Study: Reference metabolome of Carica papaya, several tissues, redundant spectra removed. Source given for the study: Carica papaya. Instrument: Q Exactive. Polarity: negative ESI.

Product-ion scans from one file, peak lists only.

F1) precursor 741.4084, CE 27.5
59.0138:12 61.9883:6 150.0688:64 162.0688:7 163.0766:10 164.0844:10 177.0923:8 179.1080:36 478.3303:7 492.3455:13 493.3533:100 494.3571:17 637.3981:17 697.4269:7

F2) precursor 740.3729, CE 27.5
61.9883:100

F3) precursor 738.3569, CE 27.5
61.9883:100

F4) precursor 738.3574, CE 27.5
61.9883:100

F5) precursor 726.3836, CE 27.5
59.0138:2 61.9883:100

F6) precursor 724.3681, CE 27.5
61.9883:100

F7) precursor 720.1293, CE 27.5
74.9911:39 79.9575:12 80.9653:3 95.9525:45 96.9603:81 166.0332:3 259.0128:2 408.0430:100 409.0460:12

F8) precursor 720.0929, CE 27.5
74.9910:39 79.9574:12 80.9652:3 95.9524:44 96.9602:84 166.0334:3 259.0126:2 408.0430:100 409.0458:9

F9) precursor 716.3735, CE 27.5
61.9883:100

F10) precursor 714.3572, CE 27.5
61.9883:100

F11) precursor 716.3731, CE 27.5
61.9883:100

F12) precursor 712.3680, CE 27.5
61.9883:100
